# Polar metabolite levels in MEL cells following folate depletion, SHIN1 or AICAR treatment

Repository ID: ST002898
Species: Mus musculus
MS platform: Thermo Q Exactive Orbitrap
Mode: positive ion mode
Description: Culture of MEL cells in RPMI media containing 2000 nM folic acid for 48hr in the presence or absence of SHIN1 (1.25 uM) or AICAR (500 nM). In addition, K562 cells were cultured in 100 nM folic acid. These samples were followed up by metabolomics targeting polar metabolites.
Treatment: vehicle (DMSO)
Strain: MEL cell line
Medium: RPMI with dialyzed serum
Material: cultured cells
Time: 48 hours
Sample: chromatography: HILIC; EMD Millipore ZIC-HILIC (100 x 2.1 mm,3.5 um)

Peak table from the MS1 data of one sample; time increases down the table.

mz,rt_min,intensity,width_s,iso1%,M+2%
729.527,1.72,9.5e5,16,-,-
856.584,1.72,9.3e5,13,80,-
779.541,1.72,8.7e5,22,-,-
82.955,1.72,8.2e5,7,-,-
82.731,1.72,6.3e5,7,-,-
689.493,1.72,6.2e5,6,-,-
792.062,1.72,5.5e5,7,-,-
548.394,1.72,5.4e5,9,104,-
577.744,1.72,5.3e5,9,118,-
86.951,1.72,5.0e5,7,-,-
758.029,1.72,4.7e5,9,-,-
746.534,1.72,4.7e5,7,-,-
592.754,1.72,4.6e5,12,-,-
826.595,1.72,4.4e5,11,-,-
539.050,1.72,3.3e5,6,120,-
554.176,1.72,3.2e5,9,-,-
537.167,1.72,2.6e5,6,31,-
792.590,1.74,2.2e6,19,56,-
742.537,1.74,1.9e6,20,51,-
790.536,1.74,1.9e6,16,43,-
802.595,1.74,1.4e6,13,-,-
752.521,1.74,1.1e6,17,-,-
752.558,1.74,1.0e6,33,44,-
837.618,1.74,9.6e5,20,-,-
800.578,1.74,8.5e5,13,-,-
798.562,1.74,8.5e5,9,60,-
860.616,1.74,8.0e5,14,-,-
677.494,1.74,7.7e5,17,-,-
460.294,1.74,6.9e5,10,32,-
371.102,1.74,5.2e5,10,-,-
504.321,1.74,4.6e5,13,18,-
78.503,1.74,4.5e5,6,-,-
524.709,1.74,4.3e5,4,-,-
413.266,1.74,4.2e5,11,13,-
615.454,1.74,4.0e5,12,-,-
546.401,1.74,3.9e5,11,-,-
512.416,1.74,3.6e5,11,-,-
85.841,1.74,3.4e5,6,-,-
89.617,1.74,3.2e5,7,-,-
741.560,1.74,3.1e5,11,-,-
526.433,1.74,3.0e5,4,-,-
87.621,1.74,2.8e5,7,-,-
438.380,1.74,2.6e5,4,-,-
468.317,1.74,2.4e5,4,-,-
537.126,1.74,2.4e5,3,-,-
463.131,1.74,2.4e5,4,19,-
519.712,1.75,2.6e5,10,-,-
716.523,1.77,2.2e6,17,-,-
800.616,1.77,2.1e6,26,47,-
766.572,1.77,2.1e6,16,44,-
703.510,1.77,2.0e6,14,-,-
778.538,1.77,1.9e6,14,-,-
792.552,1.77,1.8e6,13,42,-
748.548,1.77,1.7e6,13,55,87
738.507,1.77,1.6e6,16,56,-
724.527,1.77,1.5e6,20,-,-
818.605,1.77,1.3e6,13,-,-
87.176,1.77,1.3e6,19,-,-
259.154,1.77,1.3e6,13,6,3
820.620,1.77,1.2e6,17,55,-
81.504,1.77,1.2e6,23,-,-
84.395,1.77,1.1e6,20,-,-
336.326,1.77,1.1e6,10,-,-
87.509,1.77,1.0e6,30,-,-
794.567,1.77,9.4e5,19,-,-
796.584,1.77,8.8e5,11,-,-
804.611,1.77,8.6e5,16,57,-
335.011,1.77,8.2e5,6,-,-
406.353,1.77,7.1e5,14,-,-
125.000,1.77,7.0e5,16,-,-
81.169,1.77,6.7e5,19,-,-
674.511,1.77,6.7e5,7,-,-
799.604,1.77,6.5e5,11,-,-
704.009,1.77,6.3e5,9,-,-
714.508,1.77,6.2e5,14,-,-
84.732,1.77,6.2e5,7,-,-
78.278,1.77,6.2e5,19,-,-
150.027,1.77,6.1e5,10,-,-
87.174,1.77,5.7e5,20,-,-
78.391,1.77,5.2e5,6,-,-
659.482,1.77,5.2e5,7,-,-
82.952,1.77,5.1e5,24,-,-
820.584,1.77,4.9e5,11,-,-
862.630,1.77,4.8e5,10,-,-
714.543,1.77,4.6e5,16,-,-
406.280,1.77,3.9e5,10,-,-
432.369,1.77,3.9e5,7,-,-
336.311,1.77,3.4e5,11,-,-
89.954,1.77,3.2e5,7,-,-
92.509,1.77,3.1e5,10,-,-
79.951,1.77,3.1e5,6,-,-
512.344,1.77,3.0e5,10,-,-
774.563,1.79,2.2e6,11,45,-
676.491,1.79,2.1e6,16,-,-
728.523,1.79,1.9e6,19,-,-
413.324,1.79,1.8e6,14,23,13
81.170,1.79,1.7e6,14,-,-
392.346,1.79,1.6e6,14,19,-
775.603,1.79,1.6e6,35,-,-
690.507,1.79,1.5e6,20,35,-
78.280,1.79,1.3e6,14,-,-
79.841,1.79,1.3e6,22,-,-
726.543,1.79,1.1e6,23,49,-
419.373,1.79,1.1e6,11,-,-
82.731,1.79,9.7e5,4,-,-
803.599,1.79,9.4e5,14,-,-
747.536,1.79,8.3e5,13,-,-
728.559,1.79,8.1e5,30,-,-
740.559,1.79,7.2e5,22,-,-
91.717,1.79,7.2e5,17,-,-
84.061,1.79,6.4e5,11,-,-
399.251,1.79,6.4e5,10,-,-
693.526,1.79,6.1e5,17,-,-
89.842,1.79,5.9e5,6,-,-
317.305,1.79,5.9e5,4,-,-
83.066,1.79,5.8e5,14,-,-
86.951,1.79,5.6e5,6,-,-
753.525,1.79,5.4e5,11,-,-
700.493,1.79,5.4e5,9,-,-
424.364,1.79,5.3e5,14,-,-
82.951,1.79,5.2e5,10,-,-
458.348,1.79,5.1e5,10,-,-
650.476,1.79,5.1e5,9,-,-
814.559,1.79,5.0e5,6,-,-
79.952,1.79,5.0e5,11,-,-
85.842,1.79,5.0e5,7,-,-
185.081,1.79,4.9e5,10,-,-
81.617,1.79,4.9e5,9,-,-
405.357,1.79,4.7e5,4,-,-
523.002,1.79,4.7e5,4,-,-
416.268,1.79,4.6e5,9,-,-
607.095,1.79,4.2e5,6,-,-
749.583,1.79,4.1e5,11,-,-
343.321,1.79,4.1e5,5,13,-
468.390,1.79,3.6e5,14,19,-
75.389,1.79,3.5e5,7,-,-
87.622,1.79,3.5e5,19,-,-
82.727,1.79,3.4e5,10,-,-
78.615,1.79,3.3e5,10,-,-
401.341,1.79,3.2e5,4,11,-
297.082,1.79,3.1e5,11,-,-
82.730,1.79,3.1e5,13,-,-
353.324,1.79,3.0e5,6,-,-
370.355,1.79,2.8e5,14,-,-
540.447,1.79,2.5e5,4,-,-
490.330,1.79,2.4e5,6,-,-
420.332,1.79,2.4e5,11,-,-
381.340,1.79,2.4e5,14,-,-
437.346,1.79,2.4e5,4,-,-
417.358,1.80,9.2e5,14,-,-
434.384,1.82,2.2e6,13,26,-
436.400,1.82,1.4e6,15,32,2
392.255,1.82,1.2e6,11,-,-
717.526,1.82,9.5e5,22,-,-
816.642,1.82,8.9e5,50,-,-
726.507,1.82,7.6e5,10,-,-
700.527,1.82,7.5e5,30,-,-
354.337,1.82,4.7e5,11,16,-
439.340,1.82,4.5e5,11,13,-
795.572,1.82,4.3e5,13,-,-
389.112,1.82,3.5e5,10,13,-
360.347,1.82,3.5e5,9,-,-
441.356,1.82,3.5e5,9,-,-
377.326,1.82,3.1e5,13,-,-
388.197,1.82,2.4e5,7,-,-
310.310,1.82,2.4e5,9,-,-
502.374,1.82,4.1e5,11,15,-
348.202,1.82,2.4e5,7,-,-
748.578,1.84,1.5e6,29,-,-
797.624,1.84,1.2e6,22,63,-
421.317,1.84,1.2e6,16,42,-
352.321,1.84,8.8e5,13,-,-
680.513,1.84,8.5e5,17,-,-
325.212,1.84,7.5e5,13,-,-
223.064,1.84,6.9e5,11,-,-
732.622,1.84,6.8e5,6,-,-
704.553,1.84,6.2e5,14,-,-
822.634,1.84,5.9e5,6,-,-
664.528,1.84,5.7e5,13,-,-
409.281,1.84,5.6e5,13,40,-
79.840,1.84,5.1e5,27,-,-
434.313,1.84,4.1e5,6,-,-
415.212,1.84,3.9e5,12,-,-
123.055,1.84,3.9e5,6,-,-
418.361,1.84,3.1e5,16,-,-
328.011,1.84,3.1e5,4,-,-
251.000,1.84,2.9e5,4,-,-
420.378,1.84,2.9e5,6,-,-
370.332,1.84,2.9e5,13,-,-
345.185,1.84,2.6e5,4,10,-
277.200,1.84,2.5e5,10,-,-
305.159,1.84,7.4e5,11,-,-
383.204,1.84,4.5e5,11,-,-
87.398,1.86,2.0e6,22,-,-
380.337,1.86,1.5e6,10,-,-
329.005,1.86,1.5e6,12,25,-
84.619,1.86,1.2e6,32,-,-
733.590,1.86,1.2e6,33,-,-
798.600,1.86,1.1e6,14,-,-
760.656,1.86,7.8e5,16,-,-
838.629,1.86,6.8e5,22,-,-
387.193,1.86,5.7e5,9,-,-
83.067,1.86,5.5e5,6,-,-
385.293,1.86,5.3e5,12,-,-
764.598,1.86,4.9e5,24,-,-
675.544,1.86,4.5e5,17,-,-
394.353,1.86,4.3e5,13,-,-
363.228,1.86,3.8e5,10,-,-
280.163,1.86,3.7e5,14,-,-
327.141,1.86,3.5e5,4,-,-
308.134,1.86,3.2e5,4,-,-
370.295,1.86,2.9e5,14,-,-
432.238,1.86,2.8e5,10,-,-
422.384,1.86,2.8e5,10,-,-
482.405,1.86,2.6e5,16,-,-
363.311,1.87,9.0e5,13,30,-
327.008,1.89,1.7e6,10,-,-
730.573,1.89,9.6e5,53,58,-
275.113,1.89,9.5e5,11,-,-
343.154,1.89,4.3e5,11,-,-
650.395,1.89,4.1e5,7,-,-
650.440,1.89,4.0e5,10,-,-
694.565,1.89,3.8e5,9,-,-
313.144,1.89,2.8e5,4,-,-
763.534,1.89,2.5e5,9,-,-
322.186,1.89,2.4e5,6,-,-
511.329,1.89,2.4e5,4,75,-
315.123,1.91,1.7e6,10,-,-
311.197,1.91,1.2e6,12,17,-
304.175,1.91,8.9e5,11,-,-
171.138,1.91,4.6e5,7,-,-
335.279,1.91,4.5e5,7,-,-
249.185,1.91,4.1e5,9,-,-
426.125,1.91,3.7e5,9,-,-
701.531,1.91,3.6e5,10,-,-
524.299,1.91,3.5e5,14,-,-
288.253,1.91,3.5e5,10,-,-
449.349,1.91,3.4e5,16,-,-
797.589,1.91,2.9e5,6,-,-
334.186,1.91,2.9e5,9,-,-
341.207,1.91,2.9e5,7,-,-
299.258,1.91,2.7e5,4,-,-
316.321,1.91,2.6e5,7,-,-
464.314,1.91,2.4e5,4,-,-
332.149,1.92,1.5e6,10,26,-
163.076,1.94,1.7e6,10,-,-
525.376,1.94,1.7e6,17,-,-
702.543,1.94,1.3e6,49,-,-
701.559,1.94,1.0e6,27,-,-
239.128,1.94,7.6e5,10,-,-
356.352,1.94,6.1e5,16,-,-
331.002,1.94,6.0e5,11,-,-
211.170,1.94,5.6e5,9,-,-
550.388,1.94,4.7e5,17,-,-
608.465,1.94,4.5e5,6,-,-
674.511,1.94,4.4e5,10,-,-
305.248,1.94,4.2e5,10,16,-
311.186,1.94,4.2e5,9,-,-
423.275,1.94,3.5e5,9,-,-
294.206,1.94,3.4e5,13,-,-
279.180,1.94,3.3e5,4,-,-
280.263,1.94,3.2e5,4,-,-
136.062,1.94,2.9e5,10,-,-
389.327,1.94,2.8e5,11,-,-
344.207,1.94,2.6e5,4,-,-
358.368,1.94,2.6e5,6,-,-
508.377,1.96,1.6e6,17,29,-
82.956,1.96,1.2e6,26,-,-
158.154,1.96,9.2e5,12,-,-
283.165,1.96,7.6e5,11,-,-
288.290,1.96,6.8e5,13,8,-
192.139,1.96,6.5e5,10,-,-
297.181,1.96,6.5e5,10,8,-
583.325,1.96,6.0e5,17,-,-
546.356,1.96,4.5e5,12,22,-
255.061,1.96,4.3e5,10,-,-
309.227,1.96,4.3e5,6,-,-
306.155,1.96,4.2e5,4,-,-
320.170,1.96,3.9e5,10,-,-
508.341,1.96,3.9e5,13,-,-
599.319,1.96,3.8e5,10,-,-
254.066,1.96,3.8e5,6,-,-
729.562,1.96,3.7e5,23,-,-
466.330,1.96,3.6e5,18,-,-
401.262,1.96,3.2e5,7,-,-
689.559,1.96,2.9e5,12,-,-
123.081,1.96,2.8e5,6,-,-
316.126,1.96,2.7e5,10,-,-
353.305,1.96,2.6e5,17,-,-
311.233,1.96,1.8e6,13,-,-
466.136,1.96,5.6e5,8,12,-
510.393,1.98,8.6e5,17,34,-
790.623,1.98,8.2e5,46,-,-
601.335,1.98,8.1e5,10,-,-
237.160,1.98,7.3e5,12,-,-
330.337,1.98,6.7e5,17,27,-
325.249,1.98,6.0e5,14,17,-
480.345,1.98,5.4e5,16,-,-
703.546,1.98,5.2e5,29,-,-
692.407,1.98,5.1e5,9,-,-
510.356,1.98,5.0e5,20,16,-
235.154,1.98,4.8e5,6,-,-
272.186,1.98,4.6e5,9,-,-
422.110,1.98,4.3e5,13,-,-
190.108,1.98,4.1e5,10,-,-
526.315,1.98,3.5e5,14,-,-
167.107,1.98,3.5e5,6,-,-
526.378,1.98,3.5e5,13,-,-
280.175,1.98,3.2e5,6,-,-
822.635,1.98,3.1e5,7,-,-
288.180,1.98,3.1e5,7,-,-
445.288,1.98,2.6e5,10,-,-
281.222,1.98,2.5e5,13,-,-
284.205,1.98,2.4e5,12,-,-
383.218,1.98,2.4e5,6,-,-
498.283,1.99,5.5e5,13,-,-
161.045,2.01,1.7e6,10,-,-
73.029,2.01,1.5e6,7,-,-
189.040,2.01,1.3e6,9,-,-
259.022,2.01,1.1e6,7,-,-
284.222,2.01,8.2e5,10,26,-
214.180,2.01,7.6e5,16,-,-
454.293,2.01,5.4e5,16,-,-
581.309,2.01,5.2e5,9,-,-
267.207,2.01,4.4e5,17,-,-
544.340,2.01,4.2e5,19,45,-
312.237,2.01,3.9e5,13,-,-
266.124,2.01,3.6e5,4,-,-
327.228,2.01,3.2e5,10,-,-
357.237,2.01,3.0e5,6,-,-
494.361,2.01,2.4e5,4,-,-
298.221,2.01,5.9e5,12,-,-
482.325,2.01,4.5e5,14,-,-
302.305,2.01,2.8e5,29,-,-
283.202,2.03,1.5e6,10,-,-
324.228,2.03,1.3e6,12,-,-
196.061,2.03,1.1e6,7,-,-
480.309,2.03,9.8e5,3,-,-
217.107,2.03,9.8e5,9,-,-
225.087,2.03,9.5e5,17,-,-
87.044,2.03,8.5e5,7,-,-
255.159,2.03,7.8e5,7,-,-
105.055,2.03,7.3e5,7,-,-
608.386,2.03,6.9e5,9,-,-
256.045,2.03,6.2e5,7,-,-
337.155,2.03,5.7e5,9,-,-
207.159,2.03,5.0e5,7,-,-
264.072,2.03,4.9e5,7,-,-
313.212,2.03,4.8e5,10,-,-
438.298,2.03,4.8e5,15,-,-
261.072,2.03,4.0e5,7,-,-
452.278,2.03,3.4e5,4,-,-
270.207,2.03,3.4e5,6,-,-
313.176,2.03,3.1e5,4,-,-
272.222,2.03,3.1e5,6,-,-
299.197,2.03,2.9e5,10,-,-
298.056,2.03,2.6e5,6,-,-
326.108,2.03,2.5e5,4,-,-
186.076,2.06,2.0e6,9,-,-
163.133,2.06,1.9e6,7,-,-
214.082,2.06,1.5e6,6,-,-
531.330,2.06,8.2e5,14,35,-
178.061,2.06,8.0e5,7,-,-
495.328,2.06,7.3e5,16,-,-
319.144,2.06,7.0e5,13,-,-
560.328,2.06,5.9e5,9,-,-
255.170,2.06,5.6e5,18,-,-
518.321,2.06,4.9e5,15,16,-
365.301,2.06,3.2e5,9,-,-
502.290,2.06,2.6e5,4,-,-
346.077,2.06,2.5e5,4,-,-
291.108,2.06,2.5e5,7,-,-
253.228,2.06,3.6e5,6,-,-
251.185,2.08,1.8e6,7,-,-
230.212,2.08,1.7e6,10,-,-
268.093,2.08,1.7e6,10,5,-
231.061,2.08,1.1e6,7,-,-
157.061,2.08,8.2e5,9,-,-
253.191,2.08,7.9e5,19,-,-
564.359,2.08,7.4e5,10,-,-
269.077,2.08,6.3e5,18,-,-
820.644,2.08,5.2e5,9,-,-
731.578,2.08,5.0e5,6,-,-
297.072,2.08,4.1e5,12,-,-
388.135,2.08,3.9e5,9,-,-
183.040,2.08,3.8e5,6,-,-
729.592,2.08,3.6e5,17,-,-
267.170,2.08,3.6e5,10,-,-
295.165,2.08,3.5e5,7,-,-
169.086,2.08,3.3e5,7,-,-
253.082,2.08,3.0e5,7,-,-
355.166,2.08,2.9e5,10,-,-
330.191,2.08,2.8e5,9,-,-
325.232,2.08,2.6e5,7,-,-
281.150,2.08,2.5e5,4,-,-
350.120,2.08,2.4e5,6,-,-
292.103,2.08,2.1e6,9,14,-
520.336,2.08,9.9e5,14,34,-
267.061,2.10,2.2e6,7,-,-
476.307,2.10,1.3e6,9,22,-
